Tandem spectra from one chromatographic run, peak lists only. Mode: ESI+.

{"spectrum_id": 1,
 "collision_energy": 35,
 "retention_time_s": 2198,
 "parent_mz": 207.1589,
 "mz": [89.084, 133.110, 145.095, 151.110],
 "RelativeIntensity": [29, 58, 32, 100]}

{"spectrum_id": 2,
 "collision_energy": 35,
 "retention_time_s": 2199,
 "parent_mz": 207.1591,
 "mz": [133.117, 145.096, 151.080],
 "RelativeIntensity": [54, 32, 100]}

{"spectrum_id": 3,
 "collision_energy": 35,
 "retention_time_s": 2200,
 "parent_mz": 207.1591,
 "mz": [89.092, 133.106, 145.100, 151.064, 152.148],
 "RelativeIntensity": [28, 50, 30, 100, 3]}

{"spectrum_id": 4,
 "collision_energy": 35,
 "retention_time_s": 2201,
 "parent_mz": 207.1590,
 "mz": [89.180, 133.105, 145.097, 151.116],
 "RelativeIntensity": [30, 52, 31, 100]}

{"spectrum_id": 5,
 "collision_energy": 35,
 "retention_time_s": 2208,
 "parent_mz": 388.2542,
 "mz": [371.165, 372.182],
 "RelativeIntensity": [100, 15]}

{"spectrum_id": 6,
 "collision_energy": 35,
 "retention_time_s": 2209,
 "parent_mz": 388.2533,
 "mz": [371.165, 372.185],
 "RelativeIntensity": [100, 10]}

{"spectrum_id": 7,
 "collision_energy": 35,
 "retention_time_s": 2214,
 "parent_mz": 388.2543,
 "mz": [371.168, 372.268],
 "RelativeIntensity": [100, 12]}

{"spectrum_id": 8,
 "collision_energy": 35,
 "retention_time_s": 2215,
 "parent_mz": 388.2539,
 "mz": [371.227, 372.228],
 "RelativeIntensity": [100, 12]}

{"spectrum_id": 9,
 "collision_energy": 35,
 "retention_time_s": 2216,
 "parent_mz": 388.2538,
 "mz": [371.172, 372.190],
 "RelativeIntensity": [100, 11]}

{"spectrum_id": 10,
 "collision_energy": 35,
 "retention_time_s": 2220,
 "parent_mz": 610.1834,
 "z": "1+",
 "mz": [221.121, 267.017, 268.030, 281.128, 284.903, 355.012, 356.096, 370.902, 591.311],
 "RelativeIntensity": [6, 24, 5, 9, 5, 100, 27, 4, 4]}

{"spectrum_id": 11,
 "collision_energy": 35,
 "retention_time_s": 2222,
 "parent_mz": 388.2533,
 "mz": [371.162, 372.263],
 "RelativeIntensity": [100, 13]}

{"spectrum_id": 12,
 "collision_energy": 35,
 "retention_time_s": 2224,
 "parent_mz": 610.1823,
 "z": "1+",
 "mz": [221.095, 267.022, 267.999, 281.025, 284.968, 355.022, 356.113, 370.937, 591.149],
 "RelativeIntensity": [6, 23, 5, 9, 6, 100, 25, 6, 4]}

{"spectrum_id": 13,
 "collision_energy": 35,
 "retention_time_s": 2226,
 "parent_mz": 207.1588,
 "mz": [89.089, 133.103, 145.093, 151.061],
 "RelativeIntensity": [27, 57, 30, 100]}

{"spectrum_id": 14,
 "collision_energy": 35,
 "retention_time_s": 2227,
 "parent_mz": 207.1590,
 "mz": [89.065, 133.129, 145.126, 151.064],
 "RelativeIntensity": [29, 53, 32, 100]}

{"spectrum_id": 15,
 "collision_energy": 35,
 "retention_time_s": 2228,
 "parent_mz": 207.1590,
 "mz": [89.050, 133.141, 145.085, 151.084, 152.186],
 "RelativeIntensity": [30, 53, 31, 100, 3]}

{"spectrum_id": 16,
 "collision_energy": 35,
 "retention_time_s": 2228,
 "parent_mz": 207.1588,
 "mz": [89.049, 133.070, 145.063, 151.073, 152.160],
 "RelativeIntensity": [28, 53, 30, 100, 3]}

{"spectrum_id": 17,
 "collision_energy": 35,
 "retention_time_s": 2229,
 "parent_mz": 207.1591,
 "mz": [133.116, 145.113, 151.045],
 "RelativeIntensity": [55, 32, 100]}

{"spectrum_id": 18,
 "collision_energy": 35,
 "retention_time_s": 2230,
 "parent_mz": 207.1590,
 "mz": [145.144, 151.097, 152.075],
 "RelativeIntensity": [30, 100, 4]}

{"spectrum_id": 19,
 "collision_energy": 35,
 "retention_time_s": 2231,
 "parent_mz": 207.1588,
 "mz": [89.096, 133.089, 145.119, 151.044],
 "RelativeIntensity": [31, 55, 35, 100]}

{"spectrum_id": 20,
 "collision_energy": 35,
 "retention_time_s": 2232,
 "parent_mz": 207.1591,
 "mz": [145.182, 151.060],
 "RelativeIntensity": [31, 100]}

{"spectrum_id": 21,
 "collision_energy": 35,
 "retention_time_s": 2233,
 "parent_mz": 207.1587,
 "mz": [89.053, 133.062, 145.057, 151.069],
 "RelativeIntensity": [30, 58, 32, 100]}

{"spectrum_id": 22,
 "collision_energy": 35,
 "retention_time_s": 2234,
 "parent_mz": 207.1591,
 "mz": [133.107, 145.099, 151.068],
 "RelativeIntensity": [54, 30, 100]}

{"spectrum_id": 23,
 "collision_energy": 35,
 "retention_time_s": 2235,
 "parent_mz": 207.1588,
 "mz": [133.074, 145.055, 151.096],
 "RelativeIntensity": [53, 31, 100]}

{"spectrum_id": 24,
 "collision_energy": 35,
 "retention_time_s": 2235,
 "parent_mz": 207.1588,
 "mz": [89.056, 133.054, 145.080, 151.070],
 "RelativeIntensity": [30, 52, 30, 100]}

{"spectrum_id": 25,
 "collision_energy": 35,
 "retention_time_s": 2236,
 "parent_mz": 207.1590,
 "mz": [133.068, 145.156, 151.107, 152.082],
 "RelativeIntensity": [50, 29, 100, 3]}

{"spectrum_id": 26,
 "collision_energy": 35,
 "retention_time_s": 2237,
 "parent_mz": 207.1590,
 "mz": [89.044, 133.081, 145.088, 151.081, 152.180],
 "RelativeIntensity": [27, 50, 28, 100, 5]}

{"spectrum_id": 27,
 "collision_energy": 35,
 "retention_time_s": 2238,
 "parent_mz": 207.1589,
 "mz": [133.076, 145.160, 151.178],
 "RelativeIntensity": [51, 30, 100]}

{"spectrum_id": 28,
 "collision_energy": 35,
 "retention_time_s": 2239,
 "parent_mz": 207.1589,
 "mz": [133.095, 145.079, 151.086],
 "RelativeIntensity": [55, 33, 100]}

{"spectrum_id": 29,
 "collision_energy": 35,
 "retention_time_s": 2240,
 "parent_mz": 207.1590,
 "mz": [89.077, 133.093, 145.077, 151.072],
 "RelativeIntensity": [30, 53, 33, 100]}

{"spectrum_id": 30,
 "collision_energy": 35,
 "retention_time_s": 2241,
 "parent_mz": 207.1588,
 "mz": [145.140, 151.058],
 "RelativeIntensity": [36, 100]}

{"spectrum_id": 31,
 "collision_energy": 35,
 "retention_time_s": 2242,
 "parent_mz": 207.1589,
 "mz": [145.188, 151.087],
 "RelativeIntensity": [32, 100]}

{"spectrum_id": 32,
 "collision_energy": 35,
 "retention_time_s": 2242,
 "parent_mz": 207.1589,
 "mz": [89.076, 133.133, 145.097, 151.114],
 "RelativeIntensity": [31, 55, 34, 100]}

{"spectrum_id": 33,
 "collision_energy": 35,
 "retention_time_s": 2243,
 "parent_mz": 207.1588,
 "mz": [133.104, 145.082, 151.109],
 "RelativeIntensity": [54, 34, 100]}

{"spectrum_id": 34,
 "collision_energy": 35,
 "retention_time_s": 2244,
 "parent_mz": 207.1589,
 "mz": [133.068, 145.064, 151.159, 152.199],
 "RelativeIntensity": [52, 32, 100, 4]}

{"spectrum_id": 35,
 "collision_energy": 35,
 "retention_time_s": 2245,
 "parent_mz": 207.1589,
 "mz": [89.089, 133.068, 145.068, 151.098],
 "RelativeIntensity": [28, 51, 30, 100]}

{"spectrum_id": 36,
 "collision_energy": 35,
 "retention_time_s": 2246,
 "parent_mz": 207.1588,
 "mz": [89.090, 133.149, 145.062, 151.111, 152.103],
 "RelativeIntensity": [29, 53, 33, 100, 5]}

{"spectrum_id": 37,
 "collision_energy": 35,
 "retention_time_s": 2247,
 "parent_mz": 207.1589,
 "mz": [89.089, 133.111, 145.115, 151.061, 152.126],
 "RelativeIntensity": [28, 51, 31, 100, 3]}

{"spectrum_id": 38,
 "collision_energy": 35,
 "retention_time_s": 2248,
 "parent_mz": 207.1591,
 "mz": [89.120, 133.087, 145.093, 151.081, 152.097],
 "RelativeIntensity": [27, 51, 31, 100, 4]}

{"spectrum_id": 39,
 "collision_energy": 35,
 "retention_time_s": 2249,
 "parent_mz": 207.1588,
 "mz": [89.094, 133.119, 145.122, 151.120],
 "RelativeIntensity": [27, 53, 31, 100]}

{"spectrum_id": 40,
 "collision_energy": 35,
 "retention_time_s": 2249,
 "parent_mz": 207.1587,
 "mz": [89.076, 133.153, 151.055, 152.168],
 "RelativeIntensity": [30, 52, 100, 3]}

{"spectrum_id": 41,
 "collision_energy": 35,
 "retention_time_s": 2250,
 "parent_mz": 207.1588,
 "mz": [89.052, 133.168, 151.079],
 "RelativeIntensity": [27, 49, 100]}

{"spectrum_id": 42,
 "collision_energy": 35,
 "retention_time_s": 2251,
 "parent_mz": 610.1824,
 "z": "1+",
 "mz": [221.066, 267.073, 268.024, 281.074, 284.873, 355.054, 356.103, 370.908, 591.310],
 "RelativeIntensity": [7, 20, 7, 11, 4, 100, 26, 6, 4]}

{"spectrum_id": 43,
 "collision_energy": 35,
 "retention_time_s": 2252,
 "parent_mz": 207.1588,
 "mz": [133.061, 145.093, 151.086, 152.181],
 "RelativeIntensity": [49, 29, 100, 3]}

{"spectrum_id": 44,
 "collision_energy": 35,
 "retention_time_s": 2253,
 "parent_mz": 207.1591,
 "mz": [89.110, 133.147, 145.140, 151.057],
 "RelativeIntensity": [27, 55, 29, 100]}

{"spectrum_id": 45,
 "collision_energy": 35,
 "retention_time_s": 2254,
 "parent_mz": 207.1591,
 "mz": [89.076, 133.069, 145.073, 151.099, 152.178],
 "RelativeIntensity": [28, 51, 31, 100, 3]}

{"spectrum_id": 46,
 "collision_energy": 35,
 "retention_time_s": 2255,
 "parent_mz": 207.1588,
 "mz": [89.073, 133.099, 145.123, 151.052],
 "RelativeIntensity": [30, 55, 34, 100]}

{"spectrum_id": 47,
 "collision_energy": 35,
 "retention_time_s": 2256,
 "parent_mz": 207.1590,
 "mz": [133.175, 145.118, 151.067],
 "RelativeIntensity": [47, 31, 100]}

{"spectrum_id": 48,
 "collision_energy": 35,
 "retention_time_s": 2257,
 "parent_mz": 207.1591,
 "mz": [133.073, 145.083, 151.172],
 "RelativeIntensity": [53, 30, 100]}

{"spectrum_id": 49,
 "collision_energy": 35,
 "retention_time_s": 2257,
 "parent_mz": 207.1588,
 "mz": [89.078, 133.149, 145.088, 151.092],
 "RelativeIntensity": [27, 49, 28, 100]}

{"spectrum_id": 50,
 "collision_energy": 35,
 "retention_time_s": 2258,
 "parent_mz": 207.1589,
 "mz": [89.082, 133.179, 145.110, 151.062, 152.166],
 "RelativeIntensity": [28, 53, 32, 100, 3]}

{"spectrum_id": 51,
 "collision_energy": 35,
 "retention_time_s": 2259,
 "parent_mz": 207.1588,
 "mz": [89.053, 133.091, 145.111, 151.076, 152.198],
 "RelativeIntensity": [30, 51, 30, 100, 3]}

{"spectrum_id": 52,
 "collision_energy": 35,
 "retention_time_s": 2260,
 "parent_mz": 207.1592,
 "mz": [145.077, 151.079],
 "RelativeIntensity": [32, 100]}

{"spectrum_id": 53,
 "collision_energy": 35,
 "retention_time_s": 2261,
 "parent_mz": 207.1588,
 "mz": [133.091, 145.105, 151.079],
 "RelativeIntensity": [54, 33, 100]}

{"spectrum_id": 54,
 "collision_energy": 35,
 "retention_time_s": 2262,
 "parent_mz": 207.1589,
 "mz": [101.112, 107.147, 133.148, 134.138, 145.155],
 "RelativeIntensity": [5, 4, 100, 3, 59]}

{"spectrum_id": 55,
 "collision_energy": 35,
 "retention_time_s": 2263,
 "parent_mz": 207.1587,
 "mz": [133.172, 145.075, 151.089],
 "RelativeIntensity": [50, 29, 100]}

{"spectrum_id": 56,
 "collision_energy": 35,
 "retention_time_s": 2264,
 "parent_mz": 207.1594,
 "mz": [133.080, 145.117, 151.078, 152.187],
 "RelativeIntensity": [55, 31, 100, 4]}

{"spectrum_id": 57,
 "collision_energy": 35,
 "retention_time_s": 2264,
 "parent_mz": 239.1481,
 "mz": [193.057, 195.091],
 "RelativeIntensity": [4, 100]}

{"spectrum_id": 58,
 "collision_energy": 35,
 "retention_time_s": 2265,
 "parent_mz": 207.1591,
 "mz": [89.068, 133.062, 145.072, 151.117, 152.154],
 "RelativeIntensity": [30, 53, 30, 100, 4]}

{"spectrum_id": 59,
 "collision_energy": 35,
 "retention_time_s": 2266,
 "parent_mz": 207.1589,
 "mz": [89.103, 133.113, 145.100, 151.039, 152.144],
 "RelativeIntensity": [28, 53, 33, 100, 3]}

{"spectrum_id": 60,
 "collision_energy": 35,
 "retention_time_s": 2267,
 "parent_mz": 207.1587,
 "mz": [133.170, 145.026, 151.095],
 "RelativeIntensity": [53, 33, 100]}

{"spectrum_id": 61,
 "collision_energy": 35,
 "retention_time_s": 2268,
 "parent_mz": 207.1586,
 "mz": [89.079, 133.067, 145.072, 151.108],
 "RelativeIntensity": [29, 50, 29, 100]}

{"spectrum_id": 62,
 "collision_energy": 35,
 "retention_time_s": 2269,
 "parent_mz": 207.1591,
 "mz": [89.092, 133.066, 145.080, 151.112],
 "RelativeIntensity": [29, 58, 32, 100]}

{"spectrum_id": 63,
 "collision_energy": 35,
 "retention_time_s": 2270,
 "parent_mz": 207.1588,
 "mz": [89.032, 133.070, 145.068, 151.087],
 "RelativeIntensity": [31, 56, 33, 100]}

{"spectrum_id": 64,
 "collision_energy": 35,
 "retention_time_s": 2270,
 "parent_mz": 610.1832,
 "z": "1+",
 "mz": [221.097, 267.041, 268.117, 281.006, 284.973, 355.041, 356.079, 370.913, 591.213],
 "RelativeIntensity": [7, 21, 5, 8, 5, 100, 29, 5, 4]}

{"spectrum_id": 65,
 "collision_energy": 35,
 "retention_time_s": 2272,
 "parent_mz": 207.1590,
 "mz": [133.059, 145.102, 151.067, 152.180],
 "RelativeIntensity": [50, 28, 100, 3]}

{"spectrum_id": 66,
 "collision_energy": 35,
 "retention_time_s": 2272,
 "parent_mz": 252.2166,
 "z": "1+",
 "mz": [207.095, 208.234],
 "RelativeIntensity": [100, 11]}

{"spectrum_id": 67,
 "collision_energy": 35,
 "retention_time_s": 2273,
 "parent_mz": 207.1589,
 "mz": [89.066, 133.067, 145.116, 151.075, 152.148],
 "RelativeIntensity": [30, 50, 31, 100, 3]}

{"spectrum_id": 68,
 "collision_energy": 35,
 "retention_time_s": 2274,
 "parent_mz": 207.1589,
 "mz": [133.131, 145.069, 151.112, 152.196],
 "RelativeIntensity": [55, 30, 100, 3]}

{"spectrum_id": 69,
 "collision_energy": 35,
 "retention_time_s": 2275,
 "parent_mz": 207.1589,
 "mz": [89.080, 133.067, 145.088, 151.085],
 "RelativeIntensity": [28, 53, 34, 100]}

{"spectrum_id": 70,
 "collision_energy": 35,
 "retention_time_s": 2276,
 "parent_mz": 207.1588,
 "mz": [89.085, 133.071, 145.122, 151.094, 152.162],
 "RelativeIntensity": [31, 50, 31, 100, 5]}

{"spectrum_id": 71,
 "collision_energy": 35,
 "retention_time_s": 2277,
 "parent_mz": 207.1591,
 "mz": [133.134, 145.166, 151.086],
 "RelativeIntensity": [54, 33, 100]}

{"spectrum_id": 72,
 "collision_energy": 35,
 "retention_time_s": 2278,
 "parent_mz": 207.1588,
 "mz": [145.088, 151.089],
 "RelativeIntensity": [33, 100]}

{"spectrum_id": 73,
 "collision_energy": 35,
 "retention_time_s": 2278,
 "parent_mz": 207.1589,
 "mz": [145.079, 151.119, 152.160],
 "RelativeIntensity": [34, 100, 3]}

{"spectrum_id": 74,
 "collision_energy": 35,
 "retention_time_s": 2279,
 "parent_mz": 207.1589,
 "mz": [89.051, 133.057, 145.102, 151.153],
 "RelativeIntensity": [28, 53, 30, 100]}

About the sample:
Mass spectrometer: LTQ-FT (Thermo Fisher Scientific)
Run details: a blank or control run
Dataset: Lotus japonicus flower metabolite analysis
